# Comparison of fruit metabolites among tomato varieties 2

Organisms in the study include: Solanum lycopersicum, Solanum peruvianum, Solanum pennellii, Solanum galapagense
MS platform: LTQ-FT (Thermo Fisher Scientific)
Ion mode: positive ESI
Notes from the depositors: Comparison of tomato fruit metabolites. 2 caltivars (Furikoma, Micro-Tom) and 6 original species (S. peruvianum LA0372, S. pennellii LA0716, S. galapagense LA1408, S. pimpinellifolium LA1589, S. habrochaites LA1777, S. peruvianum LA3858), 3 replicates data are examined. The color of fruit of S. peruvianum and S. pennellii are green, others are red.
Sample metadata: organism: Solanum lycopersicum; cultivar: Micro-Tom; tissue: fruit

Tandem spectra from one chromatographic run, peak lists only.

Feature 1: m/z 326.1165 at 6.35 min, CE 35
MZ | 127.056 | 128.020 | 163.138 | 164.131 | 254.073 | 259.191 | 259.970 | 269.110 | 270.195 | 272.060 | 282.044 | 289.315 | 289.966 | 308.050
abundance | 6 | 6 | 10 | 7 | 14 | 6 | 5 | 11 | 8 | 33 | 21 | 19 | 100 | 8

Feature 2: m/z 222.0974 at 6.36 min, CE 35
MZ | 152.139 | 176.210 | 186.151 | 204.120 | 213.211
abundance | 19 | 10 | 18 | 100 | 3

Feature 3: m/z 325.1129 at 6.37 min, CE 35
MZ | 127.071 | 145.002 | 162.967 | 247.091 | 253.060 | 258.961 | 268.241 | 271.100 | 288.797 | 307.044
abundance | 6 | 9 | 13 | 3 | 9 | 13 | 4 | 24 | 100 | 7

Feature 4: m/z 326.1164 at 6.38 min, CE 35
MZ | 127.121 | 128.155 | 144.934 | 162.927 | 163.920 | 253.998 | 260.211 | 269.261 | 270.186 | 272.069 | 282.058 | 288.955 | 289.976 | 308.075
abundance | 5 | 5 | 10 | 6 | 8 | 9 | 8 | 8 | 15 | 26 | 19 | 11 | 100 | 11

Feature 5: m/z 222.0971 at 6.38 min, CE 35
MZ | 152.105 | 158.171 | 168.119 | 176.162 | 186.010 | 204.079 | 205.112 | 213.176
abundance | 24 | 3 | 4 | 10 | 18 | 100 | 4 | 6

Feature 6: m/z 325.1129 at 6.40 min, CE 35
MZ | 127.060 | 145.070 | 162.926 | 216.909 | 247.040 | 253.116 | 259.005 | 268.229 | 271.029 | 288.161 | 288.877 | 307.046
abundance | 8 | 10 | 15 | 3 | 4 | 8 | 15 | 7 | 30 | 15 | 100 | 8

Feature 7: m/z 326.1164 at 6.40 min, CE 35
MZ | 128.147 | 146.076 | 163.072 | 164.003 | 253.970 | 259.177 | 259.994 | 269.291 | 270.223 | 272.045 | 282.141 | 289.361 | 290.015 | 308.015
abundance | 7 | 6 | 10 | 6 | 5 | 4 | 14 | 9 | 13 | 30 | 31 | 35 | 100 | 8

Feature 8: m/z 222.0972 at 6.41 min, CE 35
MZ | 152.178 | 176.191 | 186.125 | 204.040 | 205.097 | 213.027
abundance | 24 | 6 | 11 | 100 | 7 | 8

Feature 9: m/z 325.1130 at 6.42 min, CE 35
MZ | 127.140 | 145.035 | 162.981 | 217.034 | 223.072 | 247.120 | 253.126 | 258.996 | 268.191 | 269.177 | 270.987 | 288.267 | 288.899 | 307.047
abundance | 9 | 9 | 16 | 4 | 3 | 4 | 9 | 14 | 18 | 5 | 30 | 19 | 100 | 7

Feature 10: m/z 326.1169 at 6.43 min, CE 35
MZ | 146.031 | 164.170 | 237.786 | 253.953 | 259.732 | 268.150 | 270.232 | 271.923 | 282.202 | 284.034 | 290.171 | 298.227 | 308.002 | 308.918
abundance | 12 | 14 | 8 | 13 | 39 | 9 | 100 | 25 | 79 | 20 | 62 | 17 | 23 | 10

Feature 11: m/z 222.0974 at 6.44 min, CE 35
MZ | 152.079 | 176.124 | 186.130 | 204.090 | 205.112 | 213.133
abundance | 19 | 3 | 8 | 100 | 4 | 4

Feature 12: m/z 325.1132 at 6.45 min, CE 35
MZ | 127.037 | 145.053 | 162.994 | 222.906 | 247.071 | 253.085 | 258.809 | 268.158 | 269.164 | 270.988 | 288.330 | 288.936 | 307.046
abundance | 10 | 11 | 18 | 5 | 5 | 12 | 17 | 39 | 8 | 33 | 25 | 100 | 7

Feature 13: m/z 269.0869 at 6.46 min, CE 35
MZ | 134.111 | 135.028 | 212.206 | 233.022 | 251.036
abundance | 4 | 4 | 3 | 6 | 100

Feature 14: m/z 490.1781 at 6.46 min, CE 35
MZ | 148.133 | 310.110 | 324.898 | 327.828
abundance | 100 | 8 | 3 | 7

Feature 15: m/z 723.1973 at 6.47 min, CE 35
MZ | 286.193 | 441.028 | 505.230 | 559.869 | 665.882 | 670.412 | 680.751 | 683.079 | 705.431
abundance | 4 | 100 | 19 | 15 | 15 | 8 | 49 | 9 | 12

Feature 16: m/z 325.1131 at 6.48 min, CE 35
MZ | 127.009 | 145.073 | 162.990 | 223.025 | 247.076 | 253.046 | 258.170 | 258.963 | 268.181 | 269.162 | 270.947 | 288.326 | 289.051 | 307.014
abundance | 11 | 13 | 26 | 4 | 5 | 11 | 6 | 15 | 54 | 14 | 35 | 24 | 100 | 10

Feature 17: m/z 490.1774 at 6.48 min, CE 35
MZ | 148.136 | 309.884 | 324.956
abundance | 100 | 12 | 5

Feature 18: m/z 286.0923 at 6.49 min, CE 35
MZ | 124.011
abundance | 100

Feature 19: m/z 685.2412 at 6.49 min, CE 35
MZ | 280.960 | 491.480 | 503.335 | 554.815 | 648.804
abundance | 47 | 51 | 42 | 100 | 30

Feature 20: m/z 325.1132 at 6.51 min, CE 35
MZ | 127.071 | 145.077 | 162.998 | 223.060 | 247.070 | 253.173 | 258.937 | 268.188 | 269.273 | 271.066 | 288.350 | 289.034 | 307.016
abundance | 12 | 15 | 26 | 4 | 6 | 10 | 17 | 38 | 10 | 34 | 24 | 100 | 8

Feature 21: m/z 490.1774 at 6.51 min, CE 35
MZ | 148.036 | 309.891 | 324.912 | 327.926
abundance | 100 | 7 | 3 | 5

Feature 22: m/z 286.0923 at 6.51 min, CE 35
MZ | 124.034
abundance | 100

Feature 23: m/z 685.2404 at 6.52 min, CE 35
MZ | 324.808 | 325.652 | 361.096 | 460.808 | 599.114 | 642.666
abundance | 35 | 14 | 28 | 100 | 59 | 51

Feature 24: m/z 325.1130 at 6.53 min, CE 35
MZ | 127.045 | 145.081 | 162.987 | 217.002 | 222.953 | 247.056 | 253.090 | 258.917 | 268.203 | 269.166 | 270.949 | 288.230 | 288.945 | 306.891
abundance | 14 | 16 | 22 | 4 | 4 | 5 | 12 | 18 | 42 | 12 | 34 | 18 | 100 | 7

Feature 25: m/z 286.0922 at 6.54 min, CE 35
MZ | 124.027
abundance | 100

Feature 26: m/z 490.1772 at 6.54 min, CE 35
MZ | 148.065 | 309.944 | 324.980
abundance | 100 | 6 | 3

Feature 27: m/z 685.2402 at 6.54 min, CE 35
MZ | 325.728 | 341.236
abundance | 100 | 63

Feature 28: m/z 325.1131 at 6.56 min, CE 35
MZ | 127.065 | 144.982 | 163.038 | 223.085 | 247.091 | 252.949 | 259.006 | 268.196 | 269.270 | 270.977 | 288.225 | 288.853 | 307.040
abundance | 11 | 16 | 23 | 4 | 3 | 12 | 13 | 54 | 13 | 27 | 14 | 100 | 11

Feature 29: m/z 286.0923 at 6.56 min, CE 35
MZ | 124.067
abundance | 100

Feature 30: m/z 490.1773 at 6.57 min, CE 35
MZ | 148.097 | 310.073 | 324.850 | 327.303
abundance | 100 | 5 | 4 | 4
